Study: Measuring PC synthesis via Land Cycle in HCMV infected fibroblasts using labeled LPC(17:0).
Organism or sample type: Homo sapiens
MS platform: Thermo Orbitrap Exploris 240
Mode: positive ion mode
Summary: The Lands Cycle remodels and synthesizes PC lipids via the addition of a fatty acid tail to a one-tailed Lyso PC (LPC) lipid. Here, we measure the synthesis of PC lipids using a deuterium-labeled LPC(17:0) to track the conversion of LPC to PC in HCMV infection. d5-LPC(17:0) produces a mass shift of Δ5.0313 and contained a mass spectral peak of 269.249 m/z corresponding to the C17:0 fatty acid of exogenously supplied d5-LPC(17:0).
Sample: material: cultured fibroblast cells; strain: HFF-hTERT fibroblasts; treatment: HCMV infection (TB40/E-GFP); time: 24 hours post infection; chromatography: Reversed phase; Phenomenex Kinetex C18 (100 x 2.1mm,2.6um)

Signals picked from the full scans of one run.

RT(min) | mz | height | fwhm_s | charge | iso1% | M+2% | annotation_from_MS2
12.30 | 946.8784 | 1.6e6 | 7 | 1 | 80 | - |
12.30 | 1969.8332 | 1.4e6 | 4 | 1 | 141 | - |
12.30 | 689.5624 | 1.1e6 | 7 | 1 | 66 | 16 |
12.30 | 724.6957 | 7.9e5 | 6 | 1 | 50 | - |
12.30 | 741.5759 | 7.6e5 | 6 | 1 | 42 | 17 |
12.31 | 1319.2342 | 3.6e7 | 4 | 1 | 102 | 50 | C90H160NO4+
12.31 | 673.5884 | 1.6e7 | 7 | 1 | 50 | 12 |
12.31 | 752.7267 | 1.4e7 | 6 | 1 | 56 | 15 |
12.31 | 1324.1893 | 8.5e6 | 5 | 1 | 96 | 51 |
12.31 | 738.7114 | 2.4e6 | 6 | 1 | 58 | 15 |
12.31 | 710.6802 | 2.1e6 | 6 | 1 | 57 | 13 |
12.31 | 1019.9502 | 2.0e6 | 4 | 1 | 83 | 32 |
12.31 | 1302.2077 | 1.7e6 | 4 | 1 | 99 | 47 |
12.31 | 1974.7890 | 1.5e6 | 5 | 1 | 155 | - |
12.31 | 695.6438 | 9.9e5 | 6 | 1 | 36 | 18 |
12.31 | 838.7843 | 6.8e5 | 6 | 1 | 67 | - |
12.34 | 706.6488 | 1.7e6 | 5 | 1 | 51 | 13 | CE 21:3, C48H80O2 [M+NH4]+
12.35 | 790.7424 | 6.9e5 | 5 | 1 | 57 | - |
12.38 | 902.8155 | 1.8e7 | 7 | 1 | 62 | 21 | TG 54:3, C57H104O6 [M+NH4]+
12.38 | 986.9097 | 9.3e6 | 7 | 1 | 69 | 25 |
12.38 | 744.6645 | 3.9e6 | 5 | 1 | 51 | 17 | CE 24:5, C51H82O2 [M+NH4]+
12.38 | 907.7708 | 3.5e6 | 6 | 1 | 59 | 22 | C57H104NaO6+
12.38 | 926.8153 | 2.6e6 | 9 | 1 | 66 | 21 | TG 56:5, C59H104O6 [M+NH4]+
12.38 | 972.8939 | 2.2e6 | 6 | 1 | 67 | - |
12.38 | 749.6196 | 1.3e6 | 5 | 1 | 61 | 20 |
12.38 | 1010.9094 | 1.2e6 | 7 | 1 | 73 | - |
12.38 | 944.8627 | 1.1e6 | 7 | 1 | 73 | - |
12.38 | 661.5889 | 1.0e6 | 5 | 1 | 52 | 12 |
12.40 | 828.7581 | 1.7e6 | 4 | 1 | 59 | 18 |
12.41 | 864.7999 | 1.4e6 | 8 | 1 | 66 | 16 | TG 51:1, C54H102O6 [M+NH4]+
12.41 | 948.8944 | 7.8e5 | 6 | 1 | 66 | 19 |
12.44 | 694.6489 | 6.9e6 | 6 | 1 | 58 | 14 | CE 20:2, C47H80O2 [M+NH4]+
12.44 | 778.7425 | 5.1e6 | 6 | 1 | 57 | 17 |
12.44 | 699.6042 | 4.9e6 | 6 | 1 | 54 | 14 |
12.44 | 952.8314 | 2.0e6 | 7 | 1 | 67 | 23 | TG 58:6, C61H106O6 [M+NH4]+
12.44 | 764.7269 | 8.6e5 | 6 | 1 | 61 | - |
12.44 | 1036.9253 | 8.5e5 | 7 | 1 | 80 | 26 |
12.44 | 715.5782 | 7.8e5 | 5 | 1 | 42 | 13 |
12.44 | 736.6959 | 7.7e5 | 7 | 1 | 49 | 13 |
12.49 | 890.8156 | 1.3e6 | 8 | 1 | 62 | 18 | TG 53:2, C56H104O6 [M+NH4]+
12.50 | 974.9102 | 6.7e5 | 7 | 1 | 69 | 25 |
12.52 | 770.6800 | 8.3e5 | 5 | 1 | 53 | 17 |
12.55 | 852.8002 | 3.6e6 | 5 | 1 | 58 | 17 |
12.55 | 936.8937 | 2.2e6 | 5 | 1 | 61 | 21 |
12.55 | 687.6044 | 1.3e6 | 8 | 1 | 50 | 13 |
12.55 | 682.6491 | 9.9e5 | 5 | 1 | 50 | 11 |
12.55 | 766.7428 | 7.7e5 | 7 | 1 | 55 | 16 |
12.55 | 857.7554 | 7.6e5 | 5 | 1 | 69 | 18 |
12.56 | 928.8311 | 2.5e6 | 11 | 1 | 64 | - | TG 56:4, C59H106O6 [M+NH4]+
12.56 | 1012.9254 | 1.3e6 | 10 | 1 | 70 | - |
12.59 | 720.6646 | 6.0e6 | 5 | 1 | 55 | 15 |
12.59 | 804.7583 | 4.6e6 | 5 | 1 | 62 | 18 |
12.59 | 725.6200 | 4.1e6 | 5 | 1 | 51 | 16 |
12.59 | 790.7426 | 8.2e5 | 5 | 1 | 57 | - |
12.59 | 741.5940 | 6.7e5 | 5 | 1 | 56 | 14 |
12.61 | 878.8157 | 1.2e7 | 6 | 1 | 60 | 18 | TG 52:1, C55H104O6 [M+NH4]+
12.61 | 962.9097 | 7.7e6 | 6 | 1 | 71 | 26 |
12.61 | 883.7710 | 2.6e6 | 6 | 1 | 63 | 19 | C55H104O6 [M+Na]+
12.61 | 948.8942 | 1.6e6 | 6 | 1 | 72 | 21 |
12.61 | 920.8625 | 9.5e5 | 5 | 1 | 67 | - |
12.70 | 746.6803 | 1.3e6 | 6 | 1 | 53 | 19 |
12.71 | 369.3515 | 1.3e7 | 6 | 1 | 29 | 4 |
12.71 | 904.8311 | 1.2e7 | 6 | 1 | 60 | 21 | TG 54:2, C57H106O6 [M+NH4]+
12.71 | 675.6043 | 7.1e6 | 5 | 1 | 51 | 13 |
12.71 | 988.9253 | 4.9e6 | 6 | 1 | 71 | 25 |
12.71 | 754.7426 | 4.3e6 | 5 | 1 | 56 | 16 |
12.71 | 670.6492 | 3.2e6 | 4 | 1 | 49 | 13 |
12.71 | 1328.2208 | 2.8e6 | 4 | 1 | 99 | 48 |
12.71 | 1323.2656 | 2.4e6 | 3 | 1 | 97 | 49 |
12.71 | 909.7865 | 2.1e6 | 6 | 1 | 55 | 17 |
12.71 | 954.8472 | 1.5e6 | 10 | 1 | 66 | - | TG 58:5, C61H108O6 [M+NH4]+
12.71 | 974.9098 | 1.2e6 | 6 | 1 | 61 | - |
12.71 | 740.7272 | 7.4e5 | 4 | 1 | 61 | 12 |
12.71 | 946.8783 | 6.7e5 | 6 | 1 | 69 | - |
12.78 | 696.6647 | 5.2e6 | 5 | 1 | 54 | 12 | CE 20:1, C47H82O2 [M+NH4]+
12.78 | 701.6200 | 5.2e6 | 5 | 1 | 52 | 16 |
12.78 | 780.7582 | 3.6e6 | 5 | 1 | 61 | 18 |
12.78 | 1380.2521 | 8.4e5 | 4 | 1 | 100 | 45 |
12.79 | 930.8469 | 1.9e6 | 12 | 1 | 64 | 23 |
12.82 | 1014.9411 | 9.2e5 | 12 | 1 | 80 | 27 |
12.83 | 772.6957 | 7.7e5 | 5 | 1 | 52 | 16 |
12.90 | 722.6805 | 1.5e6 | 6 | 1 | 61 | 14 |
12.90 | 806.7740 | 1.4e6 | 5 | 1 | 61 | 17 |
12.90 | 727.6358 | 1.2e6 | 6 | 1 | 52 | 14 |
12.94 | 880.8315 | 2.5e6 | 5 | 1 | 62 | 19 | TG 52:0, C55H106O6 [M+NH4]+
12.94 | 964.9256 | 1.8e6 | 4 | 1 | 64 | 25 |
12.96 | 956.8629 | 1.4e6 | 10 | - | - | - |
13.00 | 957.8663 | 9.5e5 | 10 | - | - | - |
13.00 | 1040.9567 | 6.9e5 | 9 | 1 | 85 | 35 |
13.03 | 906.8469 | 3.5e6 | 5 | 1 | 66 | 19 | TG 54:1, C57H108O6 [M+NH4]+
13.03 | 990.9411 | 2.4e6 | 5 | 1 | 68 | 22 |
13.03 | 911.8023 | 7.3e5 | 6 | 1 | 59 | 19 |
13.04 | 748.6957 | 4.3e6 | 5 | 1 | 58 | 16 |
13.04 | 832.7896 | 2.9e6 | 5 | 1 | 58 | 21 |
13.04 | 753.6510 | 2.3e6 | 5 | 1 | 59 | 15 |
13.04 | 369.3515 | 1.2e6 | 6 | 1 | 28 | 5 |
13.04 | 982.8786 | 7.0e5 | 12 | 1 | 70 | - | TG 60:5, C63H112O6 [M+NH4]+
13.09 | 932.8625 | 1.5e6 | 7 | 1 | 63 | 21 |
13.09 | 1016.9568 | 8.5e5 | 7 | 1 | 70 | 29 |
13.18 | 703.6358 | 7.0e5 | 4 | 1 | 49 | 13 |
13.20 | 994.8573 | 8.3e5 | 5 | 1 | 76 | 26 |
13.20 | 958.8787 | 7.7e5 | 12 | 1 | 68 | - |
13.23 | 729.6514 | 2.3e6 | 6 | 1 | 56 | 15 |
13.23 | 724.6961 | 2.0e6 | 6 | 1 | 56 | 17 |
13.23 | 369.3515 | 1.8e6 | 7 | 1 | 30 | 4 |
13.23 | 808.7896 | 1.7e6 | 6 | 1 | 62 | 18 |
13.34 | 908.8626 | 1.7e6 | 5 | 1 | 65 | 22 | TG 54:0, C57H110O6 [M+NH4]+
13.34 | 750.7114 | 1.2e6 | 5 | 1 | 60 | 19 |
13.34 | 834.8053 | 9.8e5 | 5 | 1 | 61 | 21 |
13.34 | 755.6668 | 8.2e5 | 6 | 1 | 60 | 17 |
13.35 | 992.9567 | 1.1e6 | 5 | 1 | 78 | 23 |
13.46 | 860.8206 | 1.5e6 | 5 | 1 | 65 | 23 |
13.46 | 960.8943 | 1.0e6 | 8 | 1 | 71 | 20 | C61H118NO6+
13.48 | 776.7271 | 2.2e6 | 5 | 1 | 54 | 17 |
13.48 | 781.6824 | 1.1e6 | 5 | 1 | 58 | 18 |
13.55 | 986.9100 | 7.1e5 | 10 | 1 | 67 | - | TG 60:3, C63H116O6 [M+NH4]+
13.61 | 1006.9513 | 9.1e5 | 5 | 1 | 70 | 27 |
13.63 | 922.8571 | 1.7e6 | 5 | 1 | 64 | 23 |
13.67 | 752.7270 | 5.1e6 | 4 | 1 | 56 | 14 |
13.67 | 836.8205 | 4.3e6 | 4 | 1 | 61 | 19 |
13.67 | 369.3515 | 3.5e6 | 4 | 1 | 26 | 3 |
13.68 | 757.6823 | 4.3e6 | 5 | 1 | 56 | 14 |
13.68 | 948.8730 | 1.8e6 | 5 | 1 | 64 | 28 |
13.68 | 1032.9668 | 8.3e5 | 5 | 1 | 80 | 30 |
13.68 | 822.8052 | 7.9e5 | 4 | 1 | 52 | 17 |
13.75 | 778.7427 | 8.4e5 | 6 | 1 | 52 | 18 |
14.01 | 950.8887 | 6.7e5 | 5 | 1 | 67 | 23 |
14.07 | 759.6980 | 8.5e5 | 5 | 1 | 52 | 15 |
14.08 | 369.3515 | 1.5e6 | 6 | 1 | 30 | 5 |
14.09 | 780.7583 | 2.1e6 | 4 | 1 | 56 | 14 |
14.09 | 785.7136 | 1.6e6 | 5 | 1 | 58 | 15 |
14.09 | 864.8518 | 1.5e6 | 5 | 1 | 69 | 24 |
16.15 | 257.2668 | 1.0e6 | 852 | - | - | - |
16.15 | 285.2980 | 9.5e5 | 575 | - | - | - |
16.15 | 209.1172 | 8.1e5 | 115 | - | - | - | C12H17O3+
16.15 | 699.6321 | 6.6e5 | 376 | - | - | - |
17.45 | 489.2246 | 8.4e5 | 466 | - | - | - |
17.54 | 209.1172 | 7.1e5 | 7 | - | - | - |
17.55 | 399.1778 | 2.4e6 | 476 | - | - | - |
17.67 | 441.2247 | 1.4e6 | 507 | - | - | - |
17.70 | 492.4046 | 2.2e6 | 572 | 1 | 34 | - |
17.73 | 209.1172 | 7.5e5 | 12 | 1 | 16 | - |
17.97 | 209.1172 | 8.2e5 | 81 | - | - | - |
18.10 | 436.2693 | 9.1e5 | 641 | - | - | - |
18.15 | 394.2224 | 1.4e6 | 607 | - | - | - |
18.15 | 671.6011 | 8.4e5 | 511 | - | - | - |
18.21 | 376.2118 | 1.1e6 | 662 | - | - | - |
19.58 | 209.1172 | 7.3e5 | 47 | - | - | - |
20.10 | 209.1172 | 7.0e5 | 39 | - | - | - |
20.61 | 413.2662 | 9.2e5 | 585 | - | - | - |
21.21 | 358.2013 | 1.2e6 | 813 | - | - | - |
21.21 | 209.1172 | 8.5e5 | 76 | - | - | - | C12H17O3+
26.97 | 257.2668 | 2.5e6 | 21 | 1 | 7 | - |
27.01 | 256.2633 | 1.5e7 | 21 | - | - | - |
27.24 | 284.2946 | 1.5e7 | 15 | 1 | 20 | 1 |
27.49 | 391.2843 | 8.0e6 | 13 | 1 | 27 | 4 |
27.49 | 492.4046 | 5.4e6 | 13 | 1 | 31 | 5 |
27.49 | 413.2662 | 4.0e6 | 14 | 1 | 26 | - |
27.49 | 478.3890 | 9.7e5 | 12 | 1 | 31 | - |
27.57 | 338.3417 | 3.3e6 | 9 | 1 | 23 | 3 | C22H43NO [M+H]+
